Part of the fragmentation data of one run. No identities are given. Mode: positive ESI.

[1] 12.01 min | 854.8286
226.9492|100
294.9515|32
430.9151|31
158.9606|24
566.8954|24
579.9164|24
243.9415|22
719.8597|21
692.8148|20
822.4286|20
556.8583|19
446.8995|18
743.3209|18
852.7175|17

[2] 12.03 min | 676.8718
336.9307|100
404.9143|62
200.9528|46
226.9532|45
472.9034|43
362.9258|42
270.9795|35
430.9196|34
401.9439|32
406.9788|31
403.1237|25
673.9399|24
364.9268|22
265.9629|22

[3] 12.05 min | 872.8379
226.9517|100
430.9091|45
362.9318|26
573.1682|23
702.8641|20
783.7966|20
530.8887|18
242.9183|18
352.9070|18
558.8351|17
781.8478|17
227.9630|17
397.2669|17
634.8646|17

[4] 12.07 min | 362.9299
158.9636|100
226.9529|66
90.9839|28
149.1404|24
160.9690|24
246.0737|23
232.0599|21
133.0987|19
231.0503|18
361.1971|18
347.2544|17
293.1370|16
197.0175|15
230.0575|14

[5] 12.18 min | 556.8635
226.9507|100
216.9248|52
158.9645|38
200.9510|21
366.9285|18
324.1967|18
219.9218|17
135.0087|14
404.9109|13
159.9705|12
217.9371|12
229.9411|12
554.8765|12
487.4173|11

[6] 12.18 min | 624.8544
226.9514|100
200.9547|54
216.9268|39
158.9631|37
218.9236|30
175.0294|21
200.9813|21
622.4638|21
569.3857|20
232.0948|19
285.1033|18
340.3609|18
298.9226|17
283.9384|17

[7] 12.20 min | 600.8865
226.9523|100
362.9312|54
158.9652|39
430.9145|38
557.3785|25
200.9527|23
197.9767|18
135.0019|16
404.9185|16
327.9560|14
598.3672|14
430.7526|14
270.9810|14
597.3697|13

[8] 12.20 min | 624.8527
226.9521|100
216.9223|53
298.9192|44
158.9635|35
218.9181|23
263.2465|20
200.9570|19
218.1018|18
123.0377|18
211.9733|18
340.3611|18
235.1369|17
270.9778|17
415.2605|17

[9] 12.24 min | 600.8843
226.9540|100
150.1265|48
498.9060|43
362.9255|40
430.9155|33
158.9642|30
566.8899|24
336.9309|20
435.1677|19
260.9207|18
160.9667|16
263.7283|16
389.2950|15
535.3124|15

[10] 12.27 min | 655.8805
226.9522|100
430.9127|35
158.9595|26
336.9295|26
362.9250|23
226.9814|21
540.8987|18
641.1582|18
272.0043|17
479.1055|17
608.8688|17
472.9032|16
567.8773|16
337.9240|16

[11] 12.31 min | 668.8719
226.9519|100
430.9094|59
362.9248|43
634.8790|40
498.9059|35
566.9069|25
227.9450|21
532.8971|20
432.9299|20
270.9857|19
294.9366|19
572.8537|19
158.9637|19
475.9221|19

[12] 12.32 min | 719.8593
226.9512|100
244.9822|35
404.9099|31
362.9261|29
158.9620|29
242.9274|24
200.9492|23
310.9238|22
309.8959|20
244.9199|19
634.8896|18
411.3685|17
269.0746|16
401.9294|16

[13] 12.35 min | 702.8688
226.9530|100
362.9279|34
158.9651|11
430.9172|10
227.9567|8
294.9413|6
363.9284|4
499.9339|2
431.9340|2
541.3123|2
498.9070|2
440.9339|2
315.2349|2
381.2959|2

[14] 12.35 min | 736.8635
226.9544|100
430.9124|43
362.9247|33
702.8751|30
158.9668|28
498.9082|24
566.8749|22
381.2920|19
242.9379|19
352.8936|19
698.6646|17
328.9135|17
465.2206|16
577.4095|16

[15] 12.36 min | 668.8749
226.9536|100
430.9165|60
362.9354|55
498.9011|35
566.8876|28
294.9415|26
465.2162|25
404.9092|24
158.9617|21
216.9230|20
444.8500|19
292.8999|19
624.8282|18
413.2697|18

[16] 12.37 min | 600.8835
226.9530|100
362.9271|69
158.9661|52
430.9180|44
498.9101|25
394.8947|25
200.9529|20
326.8905|17
598.9059|15
227.9486|15
270.9759|15
298.9183|13
351.0715|12
336.9310|12

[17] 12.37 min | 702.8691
226.9521|100
362.9278|33
158.9668|25
294.9392|17
430.9151|14
227.9577|4
200.9481|3
363.9219|3
291.9836|3
631.1553|3
298.1301|3
354.8919|3
402.1696|3
129.9856|3

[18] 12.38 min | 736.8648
226.9531|100
362.9230|45
430.9192|40
294.9421|28
158.9641|26
498.9026|25
719.8415|18
437.1838|17
242.9155|17
326.8872|16
734.8591|16
530.9060|16
566.8974|16
363.9366|16

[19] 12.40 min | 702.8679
226.9520|100
362.9267|30
294.9402|15
158.9642|12
430.9138|11
366.9096|4
227.9524|4
431.9056|3
228.9576|3
244.9672|3
533.3607|2
362.8420|2
181.0252|2
90.9718|2

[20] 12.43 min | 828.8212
226.9538|100
420.8870|47
430.9124|39
362.9313|37
488.8672|35
158.9607|34
472.9012|31
282.9733|30
490.8786|27
336.9294|25
556.8391|23
284.9049|23
229.0125|22
498.8922|22

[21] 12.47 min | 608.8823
200.9515|100
226.9520|19
336.9261|18
265.9721|17
270.9741|14
398.7354|11
227.9597|8
253.1447|8
201.9544|8
249.1549|8
132.9893|8
330.9034|8
393.1833|8
316.9952|7

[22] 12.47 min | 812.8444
150.1282|100
226.9509|56
540.8930|34
362.9284|22
303.9960|22
542.9122|21
404.9102|19
401.9415|18
474.9365|18
472.9009|18
608.8726|17
498.9004|16
270.9710|15
135.0018|14

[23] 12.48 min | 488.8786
226.9523|100
216.9222|46
200.9524|31
158.9656|30
218.9288|30
487.3630|27
285.0294|22
300.9122|22
147.9613|19
193.0816|19
294.9317|19
172.1138|18
284.9097|18
217.0507|17

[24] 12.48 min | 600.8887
226.9512|100
430.9163|54
362.9233|36
599.3604|22
328.0459|21
434.8802|21
487.8920|17
327.8981|16
592.8591|16
200.9437|16
363.9250|16
227.9502|15
432.9293|15
227.0202|15

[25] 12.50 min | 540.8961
200.9533|100
226.9512|25
132.9897|18
158.9619|18
364.0867|16
270.9746|14
509.2704|14
464.9023|12
197.9755|12
388.1879|12
129.9887|11
140.9558|11
186.9696|11
288.8797|11

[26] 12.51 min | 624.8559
226.9529|100
216.9240|53
218.9129|31
200.9511|30
336.9292|27
270.9788|19
623.2990|19
265.9594|18
172.9819|16
425.0797|16
385.1472|16
236.9471|15
294.9475|14
366.8984|14

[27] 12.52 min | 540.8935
200.9504|100
135.0014|34
265.9548|21
158.9628|17
262.0885|16
408.8856|16
202.9897|15
226.9530|15
123.0399|14
129.9908|14
355.9754|14
329.2115|13
243.9490|12
310.9337|12

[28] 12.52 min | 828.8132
226.9515|100
488.8687|30
430.9057|27
200.9523|26
352.8964|26
294.9456|25
362.9208|24
132.9816|20
420.8908|19
624.8550|18
556.8524|17
498.8915|17
404.9232|16
422.8824|16

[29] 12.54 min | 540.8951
200.9530|100
226.9497|31
135.0034|30
270.9800|13
130.9948|13
265.9576|12
151.1376|11
129.9973|10
132.9938|10
197.9729|10
270.9191|10
317.8999|10
366.8987|10
202.9530|9

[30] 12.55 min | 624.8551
226.9497|100
216.9236|27
336.9554|20
200.9548|19
362.9259|18
265.9616|17
430.9059|14
290.2040|13
218.9136|13
298.9085|13
434.9100|12
240.9156|12
371.1692|12
421.8896|11

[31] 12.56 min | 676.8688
404.9131|100
336.9261|85
265.9641|52
226.9517|50
472.8988|49
270.9769|29
401.9407|23
406.9460|23
337.9340|22
395.2380|21
404.9710|20
406.9800|19
378.9117|19
676.8762|19

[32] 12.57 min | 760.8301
226.9502|100
352.8956|40
200.9550|24
158.9652|23
556.8708|23
284.9891|23
422.8770|22
336.9268|22
216.9215|22
676.7778|21
354.9017|20
430.9075|19
362.9267|19
498.9392|16

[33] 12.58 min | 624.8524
226.9510|100
200.9520|47
216.9199|45
158.9636|41
437.1867|20
336.9330|19
265.1192|18
228.9618|18
490.8594|17
263.1195|17
408.8893|17
208.9503|16
134.9995|16
294.9386|16

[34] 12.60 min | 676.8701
226.9547|100
336.9299|73
265.9620|43
404.9135|42
472.9097|31
401.9394|25
270.9807|24
469.9359|22
200.9501|22
430.9201|18
406.9494|17
158.9622|16
474.9407|15
174.9351|15

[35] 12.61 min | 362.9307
158.9652|100
226.9528|45
232.0629|27
215.0307|21
227.9550|20
361.2611|18
213.0537|18
221.8576|17
91.0027|16
179.1487|15
240.0648|15
177.1299|14
180.9619|14
203.0560|14

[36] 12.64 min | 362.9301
158.9650|100
226.9516|28
90.9777|24
206.1698|23
232.0608|20
123.0792|17
242.0603|16
179.1455|14
149.1188|14
230.0597|14
321.2269|13
240.0559|12
289.2458|11
293.1377|10

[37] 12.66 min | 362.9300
158.9641|100
226.9524|54
90.9769|44
231.0609|26
151.1449|22
305.1427|20
240.0668|18
124.0908|16
159.9758|16
242.0517|16
147.1131|15
233.0604|15
179.1423|15
230.0548|15

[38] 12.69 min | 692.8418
226.9525|100
200.9565|32
216.9218|29
158.9653|26
298.9204|23
365.9461|21
366.8947|20
362.9272|20
129.9876|17
690.1584|16
385.2746|15
354.9849|15
368.9025|15
172.1166|15

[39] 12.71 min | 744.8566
336.9250|100
200.9525|91
226.9514|81
404.9144|48
430.9142|37
362.9334|27
472.8864|27
406.9413|25
158.9644|24
478.9005|20
294.9524|19
338.9375|19
472.8974|18
270.9701|18

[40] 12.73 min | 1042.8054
702.8635|100
566.8900|85
430.9143|70
634.8792|49
498.9052|38
226.9519|36
770.8555|32
294.9425|22
703.8529|21
704.8670|16
771.8489|16
270.9938|14
362.9287|14
635.3864|13

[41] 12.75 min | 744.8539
336.9287|100
226.9521|71
200.9526|54
158.9628|46
270.9753|46
404.9137|37
430.9104|31
472.9041|29
540.8898|24
265.9608|24
445.3172|23
362.9329|21
227.1759|18
463.2122|18

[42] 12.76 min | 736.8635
226.9496|100
430.9102|55
566.8945|36
158.9688|35
362.9296|29
394.8855|28
227.9552|26
498.9025|24
266.9627|23
570.8773|23
161.0191|21
242.9394|20
244.9723|18
531.2708|18

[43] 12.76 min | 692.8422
226.9496|100
352.8936|41
158.9670|37
216.9229|29
690.1700|19
333.9691|19
362.9285|18
570.8605|17
237.1151|16
270.9774|16
353.8901|15
336.9288|14
420.8671|14
437.2153|14

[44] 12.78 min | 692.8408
226.9518|100
352.8987|27
200.9525|23
336.9272|19
287.1963|17
216.9211|16
689.1639|15
504.8851|13
227.9649|13
426.1945|13
690.1660|12
158.9624|11
296.9918|11
366.9043|11

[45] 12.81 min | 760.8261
226.9504|100
352.8985|47
336.9226|39
404.9127|35
420.8841|33
472.8980|31
216.9194|31
502.8772|29
158.9624|24
218.9103|21
162.9949|19
243.9391|19
698.9540|19
227.9413|18

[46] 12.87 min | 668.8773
226.9523|100
430.9128|41
634.8866|28
665.5487|24
294.9369|24
362.9313|20
498.9207|16
466.2430|16
499.9238|16
436.8748|15
397.2269|15
437.1958|15
472.9220|15
488.8862|14

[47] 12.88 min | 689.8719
226.9530|100
158.9628|31
420.8765|30
430.9247|23
686.4572|23
336.9314|22
227.9508|22
566.8766|19
327.2319|18
362.9260|18
418.9469|17
404.9311|16
337.9311|16
416.8639|16

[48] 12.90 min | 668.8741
226.9511|100
430.9233|60
498.9013|40
158.9632|34
464.9017|26
634.8817|23
566.8987|21
294.9372|20
362.9290|19
227.9572|16
228.2337|15
530.8644|15
363.9277|13
639.8443|13

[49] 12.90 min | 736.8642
226.9509|100
430.9151|87
634.8820|43
498.9193|40
159.9683|33
228.9589|33
566.8914|29
362.9348|27
702.8825|22
462.8797|21
464.9020|19
158.9658|17
460.8694|16
433.0653|15

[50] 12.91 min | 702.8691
226.9525|100
362.9284|29
294.9390|15
158.9643|14
430.9132|13
227.9558|7
566.8898|4
498.9066|3
228.9566|3
431.9177|3
233.1214|2
293.0012|2

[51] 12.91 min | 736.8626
226.9523|100
430.9164|42
498.8914|35
158.9643|34
362.9317|34
566.9031|33
294.9435|30
702.8636|27
363.9316|26
395.8882|18
392.9475|18
572.8522|17
643.7973|17
434.9353|17

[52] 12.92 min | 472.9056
200.9515|100
135.0023|33
129.9854|22
113.1033|20
281.1392|19
179.1108|17
471.3380|17
199.0482|17
215.9882|17
252.9680|16
267.1198|16
235.1280|14
310.7938|14
158.9617|14

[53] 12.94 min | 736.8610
226.9507|100
430.9095|71
362.9285|51
498.9038|45
566.8940|41
702.8739|29
158.9670|29
734.5743|28
715.8099|26
462.8968|25
702.7661|22
216.9369|21
301.0682|20
352.8887|20

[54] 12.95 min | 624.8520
226.9532|100
200.9506|42
158.9641|39
216.9218|25
218.9225|24
404.9163|22
374.9055|21
362.9211|20
193.1373|20
472.8981|19
400.2479|18
265.9695|17
336.9264|17
479.8774|16

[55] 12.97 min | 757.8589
226.9532|100
420.8857|41
362.9231|40
488.8694|39
158.9622|35
294.9394|27
430.9087|25
556.8527|22
744.8831|21
466.9393|21
381.2948|21
579.8589|19
414.8803|17
401.9580|17

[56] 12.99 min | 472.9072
200.9540|100
135.0032|37
226.9561|33
471.3266|33
349.1752|21
201.0695|19
158.9557|18
454.3351|18
132.9682|17
303.1822|17
205.0141|17
229.0314|16
125.0217|15
349.9045|15

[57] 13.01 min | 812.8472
226.9531|100
150.1280|79
540.8909|73
472.9023|54
336.9265|37
542.9266|37
676.8550|37
401.9343|34
608.8746|33
158.9674|31
537.9128|31
404.9121|24
744.8477|21
430.9209|20

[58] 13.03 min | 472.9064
200.9523|100
133.9958|28
471.3330|25
202.9645|24
226.9489|24
471.2647|22
135.0091|21
326.8762|21
129.9946|21
315.1137|21
158.9630|20
140.9584|20
270.9848|19
471.3640|19

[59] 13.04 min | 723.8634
226.9530|100
336.9308|28
430.9166|23
364.9460|13
307.1487|13
385.2453|13
270.9862|12
352.9074|12
363.9300|12
692.8616|12
362.9262|12
404.9218|11
540.9042|11
628.8172|11

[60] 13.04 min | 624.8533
226.9532|100
227.9559|37
336.9254|37
352.9011|36
200.9542|35
216.9274|35
362.9283|25
430.9020|23
269.1043|22
502.8760|22
338.2281|19
294.9413|18
298.9193|17
517.8854|17

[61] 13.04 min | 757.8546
226.9507|100
608.8865|40
488.8700|40
362.9268|36
336.9308|30
404.9214|30
294.9348|29
472.9001|28
676.8753|27
352.8972|27
744.8472|23
195.1005|22
216.9164|21
158.9657|21

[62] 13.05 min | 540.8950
200.9539|100
226.9531|28
158.9661|14
539.2584|11
507.3242|10
268.9445|9
132.9922|9
199.9844|9
135.0043|9
265.9600|9
336.9227|8
174.9483|8
140.9585|8
362.9226|7

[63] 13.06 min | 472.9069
200.9541|100
132.9865|37
135.0012|33
226.9547|32
200.0548|28
139.0886|22
471.3241|22
398.8797|20
406.7283|20
242.9280|18
330.8858|18
428.2624|17
202.9533|16
243.9403|16

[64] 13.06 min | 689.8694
226.9541|100
540.8866|25
498.9035|19
676.8678|19
404.9183|18
336.9326|17
362.9238|17
294.9388|15
420.8887|15
352.8981|14
499.8970|14
158.9658|13
430.9200|12
408.2067|12

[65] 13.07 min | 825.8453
226.9517|100
430.9124|38
624.8549|29
420.8852|27
692.8373|24
363.9356|21
158.9647|19
336.9303|18
242.9333|16
362.9280|14
676.8638|14
760.8210|13
441.1919|13
556.8629|13

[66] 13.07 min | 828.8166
226.9530|100
498.9093|46
362.9323|35
430.9146|30
488.8735|30
556.8651|27
624.8404|26
420.8821|24
692.8358|23
417.9262|21
404.9109|18
610.8964|18
200.9555|17
744.8412|16

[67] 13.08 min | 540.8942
200.9534|100
226.9537|25
158.9630|19
270.9795|14
336.9321|9
129.9900|8
253.1389|8
132.9887|8
134.9143|7
201.9614|7
268.9459|7
310.9377|6
474.7424|6
243.9525|6

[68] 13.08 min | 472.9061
200.9535|100
310.9323|23
226.9496|22
123.0467|21
134.9985|19
200.0603|17
274.1028|16
132.9884|16
240.9219|14
471.3445|14
314.1534|14
302.1328|13
217.0600|13
471.2661|12

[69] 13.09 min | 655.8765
226.9522|100
608.8688|71
336.9308|48
158.9659|44
430.9170|36
472.9033|30
200.9522|25
362.9258|24
363.9358|23
540.8831|22
498.9015|17
278.8946|15
566.8889|14
570.8770|13

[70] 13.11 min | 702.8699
226.9522|100
362.9294|27
430.9190|14
158.9646|14
294.9406|13
227.9550|5
498.9066|3
363.9330|3
566.8881|3
431.9173|3
434.8913|2
90.9772|2

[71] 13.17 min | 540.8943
200.9538|100
226.9528|26
242.9383|13
158.9657|9
310.9225|7
202.9555|6
201.0045|6
336.9275|6
350.8692|6
135.0022|5
378.9134|5
488.8478|5
534.8431|5
174.9404|5

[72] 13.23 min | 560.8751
220.9342|100
288.9207|81
158.9659|40
221.9448|18
422.8538|18
322.9003|18
456.8315|17
450.8609|16
462.8307|16
492.8491|15
330.9035|15
356.8867|15
226.9538|15
269.9265|15

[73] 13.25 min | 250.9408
158.9280|100
176.9371|38
140.9164|24
188.9201|19
198.9073|17
189.8815|17
219.9424|17
99.9846|17
168.9354|16
170.9340|15
220.9175|14
194.9455|14
206.9242|14
144.9507|14

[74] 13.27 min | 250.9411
158.9285|100
140.9161|45
184.9496|18
176.9347|18
202.9275|13
172.9454|13
168.9357|13
194.9975|13
205.9323|13
176.9623|12
188.9615|12
233.1364|12
204.9226|11
234.8808|11

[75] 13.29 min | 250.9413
158.9280|100
140.9164|29
214.9158|27
176.9380|26
184.9531|17
186.9260|16
114.9160|16
194.9469|14
136.0538|12
136.9490|12
178.9054|12
209.9557|12
181.9449|11
196.9504|11

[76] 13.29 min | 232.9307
158.9290|100
176.9373|64
186.9231|45
196.9517|45
210.9489|37
194.9470|30
212.9472|25
140.0641|22
145.0252|21
172.9217|20
188.9203|20
166.9265|19
170.9269|19
206.9415|19

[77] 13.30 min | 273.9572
158.9276|100
140.9174|48
180.9029|25
232.9225|22
176.9378|22
198.9075|19
234.9364|18
204.9309|16
252.9427|14
259.1392|14
160.9240|14
204.8996|14
230.9504|14
224.8993|13

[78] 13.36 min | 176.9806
158.9703|100
176.9803|72
140.9593|68
138.9607|51
156.9743|49
156.9568|36
134.9404|35
101.9505|26
160.9766|22
126.9694|19
118.9254|18
125.0036|17
122.9503|17
132.9311|17

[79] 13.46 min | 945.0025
770.5972|100
944.9976|85
793.1790|65
800.6455|62
330.1763|61
272.1815|51
884.6353|49
943.3077|49
443.9710|46
711.6458|44
800.1331|42
665.9752|39
680.7137|37
577.8563|33

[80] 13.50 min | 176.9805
140.9602|100
158.9709|84
176.9808|83
101.9495|44
122.9485|39
138.9619|27
120.9530|25
168.9653|22
174.9821|22
156.9786|22
150.9546|20
139.9521|19
124.9790|15
153.9667|11

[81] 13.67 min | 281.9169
263.9090|100
269.9304|46
227.8861|44
252.9475|36
216.9204|33
260.9352|32
242.9159|32
245.8940|31
260.9153|30
246.8859|29
227.9238|29
237.8829|28
193.8900|25
270.9090|25

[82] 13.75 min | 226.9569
185.9268|100
167.9163|73
186.9355|72
203.9412|60
149.9083|45
142.0303|35
205.9329|31
177.9159|29
126.9691|28
210.9224|27
209.9553|24
184.9879|24
180.9526|23
160.9100|23

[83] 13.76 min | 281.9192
263.9050|100
237.8790|61
269.9259|38
245.8954|37
198.9151|33
209.8717|32
264.9112|28
246.8996|27
227.8864|26
208.8898|25
248.9412|23
200.9615|22
252.9477|22
176.9381|22

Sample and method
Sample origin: Acropora yongei
Acquired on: maXis
Study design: Acropora yongei corals were examined for changes in platelet-activating factor (PAF) and related lipids under tissue growth, shading versus higher UV light, and competitive interactions.
Sample: material: coral tissue extract; extract: 70% methanol; method: C18 UPLC, positive ESI, maXis Q-TOF
Data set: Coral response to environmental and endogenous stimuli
